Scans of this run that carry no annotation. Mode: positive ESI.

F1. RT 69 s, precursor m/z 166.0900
103.0538:3 / 120.0805:100 / 131.0487:4 / 138.0547:3

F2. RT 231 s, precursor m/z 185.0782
116.9716:2 / 129.0696:4 / 132.9663:4 / 136.9488:2 / 142.0763:2 / 143.0843:2 / 157.0638:6 / 157.1005:4 / 170.1081:4 / 185.0778:100

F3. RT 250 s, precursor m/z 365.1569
55.9630:4 / 70.0237:5 / 72.9209:4 / 79.9654:4 / 84.0488:4 / 124.8713:4 / 144.8889:4 / 178.0593:4 / 207.0256:4 / 207.0528:7 / 231.0636:4 / 233.0678:8 / 276.1186:5 / 277.0943:11 / 287.0650:10 / 305.1111:5 / 319.1251:6 / 320.1040:5 / 320.8448:4 / 321.1194:8 / 329.0749:10 / 347.1633:29 / 360.2781:4 / 365.1551:100

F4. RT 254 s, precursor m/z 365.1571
60.9543:4 / 83.8749:4 / 87.9652:4 / 88.9727:5 / 97.0495:4 / 104.0859:4 / 122.0714:6 / 143.9125:4 / 174.0794:4 / 231.0606:5 / 233.0683:5 / 234.7594:4 / 251.0798:9 / 260.1732:5 / 265.1132:5 / 287.0642:14 / 301.0814:9 / 329.0747:16 / 333.1453:5 / 347.1219:9 / 347.1647:31 / 365.1564:100

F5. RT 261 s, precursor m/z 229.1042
60.9365:1 / 69.0821:1 / 131.9898:1 / 144.8894:1 / 157.0835:6 / 169.0657:1 / 173.0968:1 / 173.1325:1 / 183.0915:3 / 201.0912:2 / 229.1045:100

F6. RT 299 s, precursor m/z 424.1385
90.9919:4 / 95.8547:5 / 108.0132:5 / 152.8438:6 / 168.8518:4 / 188.1035:5 / 219.0302:12 / 222.0172:29 / 248.0336:54 / 249.0416:20 / 263.0570:100 / 269.8452:5 / 292.0610:31 / 293.0674:69 / 306.0733:10 / 307.0806:9 / 314.0395:5 / 315.3573:4 / 336.0858:84 / 337.0956:17 / 351.1123:20 / 381.1207:66 / 387.2574:5 / 418.9970:5

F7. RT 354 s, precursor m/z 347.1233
92.0490:7 / 138.0548:29 / 164.0706:19 / 166.0497:36 / 182.0812:22 / 205.1439:7 / 212.1073:11 / 226.0859:52 / 240.1005:16 / 241.0974:50 / 255.1145:14 / 256.0957:16 / 258.1124:10 / 259.1080:8 / 267.1132:11 / 268.0969:39 / 269.0915:43 / 283.1075:32 / 284.0914:7 / 286.1070:31 / 287.1021:100 / 293.0915:8 / 301.1178:76 / 311.1021:23 / 319.1288:41 / 329.0811:14 / 329.1053:14 / 347.1274:78

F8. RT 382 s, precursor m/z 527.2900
526.2905:16 / 527.2927:100

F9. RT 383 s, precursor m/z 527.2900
526.2908:18 / 527.2931:100

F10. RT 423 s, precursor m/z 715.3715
56.9616:2 / 64.8994:2 / 65.9109:2 / 126.9979:2 / 136.1656:2 / 143.0279:2 / 161.0090:2 / 222.0620:2 / 270.2685:2 / 306.9629:2 / 399.2845:2 / 528.5391:2 / 569.3137:84 / 570.3127:6 / 609.7836:2 / 655.8933:2 / 715.3719:100

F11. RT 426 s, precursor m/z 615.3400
614.3423:12 / 615.3449:100

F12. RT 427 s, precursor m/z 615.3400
614.3428:10 / 615.3455:100

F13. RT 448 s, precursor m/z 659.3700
63.0467:1 / 134.0546:1 / 147.0736:1 / 165.9474:1 / 199.8138:1 / 276.0811:1 / 299.9818:1 / 392.8621:1 / 393.1552:1 / 430.7916:1 / 506.1140:1 / 548.9387:1 / 566.1954:1 / 588.8182:1 / 650.9408:1 / 659.3716:100

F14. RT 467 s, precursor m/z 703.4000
137.1115:1 / 527.9791:1 / 703.3975:100

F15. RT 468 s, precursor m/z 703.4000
702.3954:100 / 703.3980:57

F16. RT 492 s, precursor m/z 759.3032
62.9010:5 / 63.9065:5 / 67.0133:4 / 69.0782:4 / 80.9959:4 / 109.0010:4 / 131.0696:5 / 197.2245:5 / 205.9005:5 / 265.7946:5 / 269.1408:5 / 351.9218:4 / 380.8299:5 / 382.9900:5 / 462.1667:5 / 639.3529:26 / 640.3530:5 / 694.9446:5 / 759.2994:100

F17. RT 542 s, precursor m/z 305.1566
59.0634:2 / 87.0446:1 / 88.8911:1 / 88.9297:2 / 120.9115:3 / 129.0540:2 / 135.8207:2 / 147.0795:2 / 161.0957:3 / 173.0957:3 / 203.1067:3 / 205.1214:2 / 213.0921:2 / 217.1215:3 / 227.1056:2 / 241.1223:3 / 245.1177:3 / 245.1550:2 / 259.1321:3 / 273.0452:2 / 278.9636:2 / 287.1281:3 / 287.1628:4 / 305.1591:100

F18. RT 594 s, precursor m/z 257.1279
120.0436:2 / 122.0586:3 / 143.0850:3 / 183.1156:3 / 184.0740:3 / 184.1114:8 / 187.0855:4 / 197.0825:6 / 197.1317:3 / 200.0937:11 / 201.1016:3 / 201.1392:11 / 211.1462:2 / 212.1067:24 / 213.0661:6 / 213.1003:4 / 214.1076:6 / 214.1227:3 / 227.0798:4 / 228.0886:38 / 229.0985:35 / 229.1333:100 / 239.1159:5 / 239.1411:3 / 240.1017:7 / 241.0978:6 / 242.1048:65 / 257.1300:73

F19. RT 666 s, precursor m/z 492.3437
50.9607:6 / 51.9162:6 / 60.0805:49 / 69.9419:6 / 71.9821:7 / 72.8841:6 / 95.0845:11 / 109.1002:7 / 112.9994:100 / 123.1157:11 / 149.0589:13 / 169.9740:7 / 221.1237:7 / 230.8497:7 / 281.1315:6 / 303.2661:15 / 390.9420:7 / 431.3032:7

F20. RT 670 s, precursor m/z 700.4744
90.0605:4 / 110.0410:4 / 130.0398:4 / 140.8861:4 / 141.1019:73 / 157.9909:4 / 257.2276:9 / 274.2522:75 / 299.2470:14 / 313.3744:5 / 316.2743:100 / 335.9381:5 / 350.7420:5 / 352.0225:4 / 532.3826:9 / 543.3499:9 / 560.3779:81 / 632.7288:5 / 656.4894:5 / 663.4381:4 / 672.4784:8 / 700.4744:85

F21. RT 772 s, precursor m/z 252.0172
55.9328:7 / 87.9779:7 / 98.0402:11 / 121.8970:6 / 141.0517:7 / 160.9566:6 / 226.8890:6 / 229.0013:100 / 230.9980:19 / 247.0119:36

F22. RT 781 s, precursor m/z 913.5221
86.0961:16 / 117.0660:4 / 145.0609:4 / 159.1129:6 / 173.1285:4 / 187.1074:3 / 198.1124:41 / 201.1241:4 / 212.1389:3 / 226.1074:50 / 240.1343:5 / 283.1287:51 / 324.1563:3 / 342.1660:28 / 352.1502:100 / 370.1602:25 / 437.2391:7 / 465.2341:7

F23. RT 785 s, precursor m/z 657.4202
86.0598:4 / 141.1020:88 / 149.1320:3 / 185.1329:2 / 200.0914:7 / 229.1953:4 / 255.2104:3 / 272.2371:14 / 273.2209:2 / 290.2473:17 / 517.3268:5 / 611.8472:2 / 629.4277:4 / 657.4218:100

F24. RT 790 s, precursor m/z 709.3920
95.0851:2 / 102.0548:4 / 141.1020:100 / 193.1228:3 / 233.1534:2 / 236.0681:12 / 288.2328:3 / 289.2163:7 / 306.2428:15 / 559.4214:12 / 569.3000:3 / 615.4099:5 / 709.3923:57

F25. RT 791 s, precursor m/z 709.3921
102.0544:3 / 141.1021:100 / 179.1060:2 / 236.0683:11 / 289.2173:6 / 306.2425:12 / 559.4216:11 / 569.2957:2 / 615.4116:4 / 709.3926:48

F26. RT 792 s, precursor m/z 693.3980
64.8828:3 / 67.8926:3 / 77.0064:3 / 92.9163:3 / 93.0571:3 / 106.9267:3 / 116.0196:3 / 119.0853:3 / 123.1161:3 / 131.0847:3 / 141.1018:100 / 143.1008:3 / 149.1309:3 / 173.1307:5 / 236.0671:15 / 250.1497:3 / 255.2092:7 / 268.0591:3 / 272.2368:16 / 290.2479:24 / 472.1522:3 / 483.9059:3 / 518.1535:3 / 543.4271:21 / 553.3027:7 / 599.4104:8 / 693.3975:88

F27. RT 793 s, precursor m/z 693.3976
57.0101:3 / 63.0542:3 / 75.8986:3 / 79.0541:3 / 86.9982:3 / 126.9829:3 / 136.9353:4 / 141.1019:100 / 178.2250:3 / 213.7905:4 / 229.1944:3 / 236.0672:17 / 255.2083:7 / 267.7666:4 / 272.2359:17 / 273.2220:4 / 278.7799:3 / 286.7609:4 / 290.2476:21 / 309.8576:4 / 333.7996:4 / 376.3705:4 / 471.0830:4 / 529.7343:4 / 543.4263:20 / 553.2952:4 / 599.4113:11 / 693.3973:84

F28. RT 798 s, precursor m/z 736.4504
50.0712:2 / 51.9922:2 / 60.0250:2 / 63.0646:2 / 128.9344:3 / 141.1019:9 / 165.8744:3 / 166.9610:2 / 188.8854:3 / 188.9017:3 / 195.9189:2 / 206.1480:2 / 230.2484:3 / 276.8281:3 / 316.2757:12 / 322.1764:3 / 324.6824:3 / 367.7785:2 / 372.4451:3 / 405.9032:3 / 446.3846:19 / 512.0281:3 / 538.0330:3 / 586.4790:100 / 656.4865:6 / 657.4266:3 / 736.4447:6

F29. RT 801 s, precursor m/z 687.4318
95.9915:3 / 99.8606:3 / 116.0707:3 / 121.8939:3 / 122.1324:2 / 141.1021:100 / 149.1318:4 / 152.0432:3 / 153.0848:3 / 157.9605:3 / 200.0918:4 / 228.9687:3 / 242.0665:3 / 242.0893:3 / 243.1775:3 / 244.7640:3 / 279.9222:3 / 280.7328:3 / 302.2505:5 / 303.2315:10 / 320.2585:17 / 338.8646:3 / 396.8660:3 / 418.4810:3 / 525.1586:3 / 547.3438:6 / 572.0969:3 / 687.4315:89

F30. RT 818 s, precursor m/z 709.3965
60.0018:4 / 66.0178:4 / 71.9077:4 / 75.8800:4 / 105.9046:3 / 142.0857:16 / 164.9581:4 / 189.1617:7 / 203.8207:5 / 222.2022:4 / 235.1421:11 / 376.3900:4 / 411.2987:12 / 435.5018:4 / 450.2839:4 / 464.4463:4 / 508.2551:4 / 602.0554:4 / 680.5519:4 / 709.3969:100

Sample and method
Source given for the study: environmental samples
Acquired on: Q Exactive
Preparation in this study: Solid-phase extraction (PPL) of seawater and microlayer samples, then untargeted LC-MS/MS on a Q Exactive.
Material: sea surface microlayer
Setting: seaspray mesocosm
Extract: solid-phase extraction (PPL)
Data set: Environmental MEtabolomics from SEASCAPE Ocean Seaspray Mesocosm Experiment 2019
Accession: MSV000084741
